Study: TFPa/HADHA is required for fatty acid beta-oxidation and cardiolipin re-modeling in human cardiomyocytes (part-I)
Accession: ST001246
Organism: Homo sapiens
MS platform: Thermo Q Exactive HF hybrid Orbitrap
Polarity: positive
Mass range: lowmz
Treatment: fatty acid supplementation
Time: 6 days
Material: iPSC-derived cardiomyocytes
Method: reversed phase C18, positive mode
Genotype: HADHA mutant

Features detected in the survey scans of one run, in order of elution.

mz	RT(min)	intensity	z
129.1021	4.74	5.7e5	-
159.0302	4.74	5.2e5	-
304.2094	4.74	4.4e5	-
301.1407	4.75	2.2e6	1
661.5275	4.75	2.2e6	1
236.1675	4.75	9.8e5	-
716.5647	4.75	9.5e5	-
300.1444	4.75	5.2e5	-
816.5890	4.75	4.5e5	-
798.5619	4.75	4.0e5	-
187.0574	4.75	3.8e5	-
182.6451	4.75	3.2e5	-
376.3954	4.75	3.1e5	-
738.5492	4.75	2.7e5	-
445.3673	4.75	2.5e5	-
419.3150	4.75	2.2e5	-
371.2399	4.75	2.1e5	-
698.5564	4.75	2.0e5	-
573.5349	4.75	1.7e5	-
744.5535	4.76	1.5e6	1
740.5214	4.76	1.3e6	1
688.4905	4.76	1.3e6	1
818.5901	4.76	1.0e6	-
812.5437	4.76	1.0e6	1
365.3048	4.76	9.3e5	-
858.5252	4.76	8.8e5	-
714.5064	4.76	8.7e5	1
794.5665	4.76	7.4e5	1
678.5432	4.76	6.2e5	1
736.5114	4.76	5.6e5	-
801.5636	4.76	5.5e5	1
740.5573	4.76	5.4e5	-
747.6013	4.76	5.4e5	-
786.5315	4.76	5.2e5	1
823.5453	4.76	5.2e5	-
742.5740	4.76	4.7e5	1
772.5275	4.76	4.5e5	-
746.5110	4.76	4.2e5	-
167.0338	4.76	3.3e5	-
208.1426	4.76	2.1e5	-
714.5408	4.76	1.7e5	-
323.1964	4.76	1.6e5	-
447.3831	4.76	3.4e5	-
447.3469	4.76	1.7e5	-
587.5506	4.78	4.7e5	-
200.0737	4.78	4.4e5	-
132.1381	4.78	4.4e5	-
381.2825	4.78	3.8e5	-
436.3416	4.78	1.3e6	-
732.9169	4.78	2.0e5	-
183.3857	4.79	2.0e6	-
770.5695	4.79	1.6e6	1
183.3909	4.79	1.3e6	-
708.9154	4.79	4.6e5	-
156.8845	4.79	4.1e5	-
738.0368	4.79	4.1e5	-
863.5632	4.80	1.7e6	-
226.1434	4.80	6.6e5	-
932.6192	4.80	6.3e5	-
156.8807	4.80	5.8e5	-
727.1314	4.80	4.2e5	-
226.1502	4.80	4.2e5	-
393.2901	4.80	4.1e5	-
226.3947	4.80	2.7e5	-
157.1318	4.80	2.3e5	-
183.6413	4.80	2.3e5	-
221.8875	4.80	1.9e5	-
750.5653	4.80	6.9e5	-
864.5683	4.82	9.9e5	-
304.2106	4.82	8.4e5	-
782.1616	4.83	6.0e5	-
793.5918	4.83	1.4e6	1
714.5050	4.83	8.4e5	-
811.0647	4.83	5.8e5	-
930.6048	4.84	2.1e6	1
653.5504	4.84	1.9e6	1
776.5808	4.84	1.5e6	-
124.9997	4.84	8.6e5	-
913.5772	4.84	7.4e5	-
551.5032	4.86	1.1e6	-
733.6333	4.87	7.8e5	-
279.1496	4.87	2.7e5	-
575.5501	4.88	6.0e5	-
160.0226	4.89	4.5e5	-
180.1593	4.89	3.0e5	-
236.0737	4.90	6.7e5	-
215.0876	4.90	4.8e5	-
812.5939	4.91	2.2e6	-
790.5745	4.91	2.0e6	1
720.5523	4.91	1.9e6	1
202.3992	4.91	1.7e6	-
809.4989	4.91	1.7e6	-
700.5723	4.91	1.5e6	-
124.9998	4.91	8.3e5	-
202.6443	4.91	6.5e5	-
159.0302	4.91	5.4e5	-
124.0869	4.91	2.2e5	-
764.3655	4.91	1.0e6	-
190.1455	4.91	7.7e5	-
304.2075	4.92	1.1e6	-
752.8363	4.93	8.7e5	-
279.1678	4.93	3.2e5	-
304.2138	4.93	8.1e5	-
785.7991	4.93	4.2e5	-
769.5600	4.94	1.3e6	2
1149.3407	4.94	3.4e5	-
781.0518	4.95	6.1e5	-
690.5066	4.95	1.6e6	1
740.5589	4.95	6.7e5	-
160.0227	4.97	3.9e5	-
724.5264	4.97	2.0e5	-
770.5684	4.98	2.2e6	-
690.5431	4.98	1.7e6	1
536.1652	4.98	4.1e5	-
130.1612	4.98	2.8e5	-
741.5632	4.98	2.2e5	-
230.1400	4.99	3.5e5	-
138.0913	4.99	1.7e5	-
196.3991	5.00	2.1e6	-
816.5900	5.00	1.7e6	1
795.5749	5.00	1.3e6	2
771.5715	5.00	1.1e6	-
735.5625	5.00	1.1e6	-
762.5018	5.00	1.0e6	-
842.6272	5.00	7.4e5	1
774.5420	5.00	7.1e5	-
743.5770	5.00	6.4e5	-
822.5397	5.00	5.2e5	-
837.6096	5.00	4.9e5	-
233.1120	5.00	4.5e5	-
828.6240	5.00	4.3e5	-
784.1808	5.00	3.8e5	-
166.0974	5.00	3.7e5	-
185.1275	5.00	2.9e5	-
185.1318	5.00	2.0e5	-
813.1966	5.00	1.9e5	-
183.1395	5.00	1.9e5	-
856.5813	5.00	1.6e5	-
807.0681	5.00	8.0e5	-
754.5356	5.00	7.7e5	1
732.5931	5.00	2.3e5	-
265.1432	5.00	1.9e5	-
159.0109	5.01	8.0e5	-
283.2741	5.02	1.8e5	-
793.5927	5.02	1.4e6	-
736.5275	5.03	7.4e5	-
822.5992	5.03	3.3e5	-
282.2791	5.03	2.5e5	-
796.5832	5.04	1.9e6	1
214.1009	5.04	6.3e5	-
911.5604	5.04	4.3e5	-
236.1675	5.04	4.2e5	-
187.0574	5.04	3.1e5	-
731.6066	5.04	2.9e5	-
769.5464	5.05	2.0e6	-
596.6083	5.05	1.9e6	1
889.5794	5.05	1.4e6	1
610.6244	5.05	6.8e5	-
747.6031	5.05	6.7e5	1
554.5614	5.05	6.7e5	1
758.6336	5.05	6.7e5	-
926.2681	5.05	3.2e5	-
759.4918	5.05	3.2e5	-
492.4044	5.05	3.1e5	-
626.5219	5.05	2.5e5	-
586.4375	5.05	2.2e5	-
202.1477	5.05	2.2e5	-
788.5158	5.05	1.6e6	1
924.2683	5.05	4.2e5	-
242.1205	5.05	2.4e5	-
219.0473	5.06	5.2e5	-
192.1380	5.06	4.0e5	-
341.3050	5.06	3.6e5	-
170.0962	5.06	2.5e5	-
152.0472	5.06	2.2e5	-
191.6311	5.07	8.5e5	-
191.6363	5.07	7.7e5	-
191.8819	5.07	3.8e5	-
611.6271	5.07	3.6e5	-
191.8868	5.07	3.2e5	-
777.5618	5.07	3.0e5	-
339.2893	5.07	4.7e5	-
625.5173	5.08	3.4e5	-
158.0231	5.09	1.7e5	-
784.6510	5.10	1.8e6	-
191.6398	5.10	1.5e6	-
191.6453	5.10	8.6e5	-
191.8907	5.10	7.2e5	-
191.8961	5.10	4.5e5	-
789.5558	5.10	1.2e6	1
186.6393	5.10	1.8e5	-
770.5089	5.11	5.2e5	-
797.5507	5.11	3.2e5	-
165.0909	5.12	2.2e6	-
445.3672	5.12	2.1e6	1
698.5114	5.12	1.4e6	1
517.4850	5.12	1.0e6	1
655.5659	5.12	9.8e5	-
772.5476	5.12	9.4e5	1
209.0808	5.12	7.6e5	-
191.0701	5.12	5.9e5	-
747.5382	5.12	4.9e5	-
367.3205	5.12	3.4e5	-
762.5289	5.12	3.4e5	-
121.0283	5.12	3.2e5	-
836.5406	5.13	9.6e5	1
1052.7087	5.13	7.3e5	1
281.1648	5.13	5.9e5	-
144.1746	5.13	4.9e5	-
132.1382	5.13	4.7e5	-
198.4002	5.13	3.8e5	-
203.6365	5.13	1.7e5	-
198.1437	5.13	1.2e6	-
932.6212	5.13	9.6e5	1
198.1496	5.13	7.8e5	-
198.3946	5.13	5.9e5	-
236.1675	5.13	5.3e5	-
916.5981	5.13	1.7e5	-
392.2873	5.14	1.7e6	-
478.3888	5.14	1.1e6	-
531.5009	5.14	4.6e5	-
279.1518	5.14	4.2e5	-
819.5702	5.14	1.7e5	-
381.2830	5.14	1.7e5	-
206.0892	5.15	6.8e5	-
156.1130	5.15	9.2e5	-
736.5276	5.15	4.5e5	1
167.0339	5.15	2.7e5	-
437.3454	5.15	2.4e5	-
899.5985	5.15	2.3e5	-
202.6464	5.16	9.6e5	-
822.6001	5.16	9.4e5	1
202.6524	5.16	5.8e5	-
202.8972	5.16	4.9e5	-
492.4045	5.16	3.6e5	-
130.1613	5.16	3.0e5	-
202.9030	5.16	2.9e5	-
170.0964	5.16	2.8e5	-
393.2901	5.16	2.6e5	-
775.5894	5.16	1.8e5	-
185.6316	5.16	1.8e5	-
131.1623	5.17	1.9e6	-
764.5196	5.17	9.4e5	1
380.2793	5.17	8.3e5	-
796.5215	5.17	5.4e5	-
129.1021	5.17	4.9e5	-
180.1593	5.17	4.4e5	-
194.1175	5.17	3.5e5	-
479.3926	5.17	3.2e5	-
301.1406	5.17	1.1e6	1
192.1495	5.17	6.9e5	-
367.2671	5.17	5.5e5	-
192.3948	5.17	5.5e5	-
300.1444	5.17	5.0e5	-
192.4002	5.17	3.3e5	-
139.1229	5.17	3.3e5	-
233.1119	5.17	3.2e5	-
352.2482	5.17	2.9e5	-
166.0975	5.17	2.8e5	-
350.2542	5.17	2.7e5	-
192.1438	5.18	1.2e6	-
764.5564	5.18	1.0e6	1
436.3417	5.18	7.4e5	-
413.2662	5.18	3.2e5	-
212.0739	5.18	2.8e5	-
135.0837	5.19	4.3e5	-
214.1052	5.19	2.8e5	-
366.2636	5.20	1.8e6	-
232.1194	5.20	8.0e5	-
216.0948	5.20	6.1e5	-
159.0302	5.20	5.5e5	-
160.0227	5.20	3.2e5	-
185.6402	5.20	2.8e5	-
911.5627	5.20	1.7e6	1
200.0737	5.20	4.1e5	-
228.1049	5.20	3.2e5	-
125.1073	5.20	3.1e5	-
258.0973	5.20	2.3e5	-
124.0869	5.21	2.8e5	-
816.5883	5.22	8.2e5	1
762.6009	5.22	3.3e5	-
157.3848	5.22	2.0e5	-
932.6208	5.22	1.3e6	1
655.5646	5.22	1.1e6	-
198.6476	5.22	1.0e6	-
774.5901	5.22	8.8e5	-
209.0807	5.22	8.0e5	-
198.6534	5.22	6.0e5	-
198.8985	5.22	5.3e5	-
198.9040	5.22	3.1e5	-
195.1573	5.23	3.3e5	-
674.5111	5.24	8.8e5	-
886.6303	5.24	5.5e5	-
915.5961	5.24	4.3e5	-
183.1487	5.24	1.9e6	-
183.1540	5.24	1.2e6	-
732.5316	5.24	1.0e6	-
579.5350	5.24	4.6e5	-
183.4044	5.26	2.6e5	-
798.5993	5.26	6.2e5	-
756.3818	5.26	4.4e5	-
196.1426	5.27	2.4e6	-
181.1285	5.27	1.9e6	-
746.5099	5.27	1.7e6	1
196.1483	5.27	1.3e6	-
181.1336	5.27	1.2e6	-
196.3934	5.27	1.1e6	-
807.5683	5.27	7.5e5	-
181.3842	5.27	6.0e5	-
523.5191	5.27	5.8e5	-
181.3793	5.28	8.7e5	-
196.3991	5.28	6.6e5	-
583.5082	5.28	5.1e5	-
502.2925	5.28	1.9e5	-
780.5883	5.28	2.1e6	1
304.2127	5.28	1.0e6	-
522.5972	5.28	2.7e5	-
745.5580	5.31	4.8e5	-
772.5230	5.32	1.3e6	1
184.1403	5.32	1.1e6	-
792.5516	5.32	9.3e5	-
184.1454	5.32	7.0e5	-
187.6375	5.33	1.4e6	-
187.8831	5.33	1.1e6	-
187.8882	5.33	6.6e5	-
281.1644	5.33	3.7e5	-
865.5785	5.33	1.4e6	-
609.5230	5.33	4.4e5	-
754.5543	5.35	6.7e5	-
236.0738	5.35	6.3e5	-
701.5302	5.37	2.1e6	-
783.6384	5.37	3.9e5	-
787.9115	5.39	9.5e5	-
786.8905	5.39	2.0e6	-
760.2102	5.39	1.5e6	1
190.8951	5.39	4.7e5	-
190.6494	5.40	2.2e6	-
772.0768	5.40	1.3e6	-
760.9787	5.41	1.5e6	-
124.9997	5.43	1.9e6	-
760.4128	5.43	1.3e6	-
197.6365	5.43	7.2e5	-
197.6410	5.43	5.5e5	-
728.5483	5.44	4.7e5	-
202.8972	5.45	1.5e6	-
832.5825	5.45	8.5e5	-
202.9028	5.45	8.5e5	-
202.6523	5.46	1.8e6	-
817.5771	5.46	1.7e6	-
839.6257	5.46	1.1e6	-
828.5749	5.46	1.1e6	-
606.5534	5.46	9.4e5	-
760.3120	5.48	5.6e5	-
605.5496	5.48	2.0e6	-
797.5879	5.48	9.0e5	-
197.1536	5.48	7.0e5	-
744.5885	5.48	5.4e5	-
824.6166	5.49	1.2e6	1
758.5671	5.49	6.1e5	-
279.1498	5.50	2.3e5	-
785.0860	5.52	4.2e5	-
560.5031	5.52	1.6e6	1
783.5723	5.52	1.3e6	-
518.4565	5.52	1.2e6	1
728.6036	5.52	9.9e5	1
782.6064	5.52	5.6e5	-
625.6230	5.52	3.7e5	-
815.5607	5.52	1.7e5	-
818.6060	5.53	5.4e5	-
574.5189	5.55	4.0e5	-
214.1004	5.55	7.9e5	-
219.0473	5.55	5.0e5	-
144.1746	5.56	5.3e5	-
233.1119	5.56	4.1e5	-
740.5191	5.56	1.4e6	1
834.5982	5.56	8.5e5	1
728.5491	5.56	7.7e5	-
841.5780	5.56	5.2e5	-
179.6312	5.56	4.3e5	-
759.5725	5.56	3.0e5	-
998.2864	5.56	2.9e5	1
577.5182	5.57	5.6e5	-
203.1503	5.57	4.7e5	-
818.5787	5.57	3.8e5	-
631.5657	5.57	3.7e5	-
179.6359	5.57	3.2e5	-
203.1561	5.57	2.8e5	-
167.0338	5.57	1.8e5	-
214.1008	5.59	8.6e5	-
798.5956	5.59	1.7e6	1
232.1194	5.59	1.1e6	-
546.5243	5.59	3.6e5	-
179.6401	5.60	6.3e5	-
179.6450	5.60	3.9e5	-
610.1837	5.60	3.0e5	-
732.5531	5.60	2.2e5	-
564.5348	5.61	1.2e6	1
809.6513	5.61	8.2e5	1
803.6636	5.61	7.3e5	1
777.6472	5.61	5.3e5	-
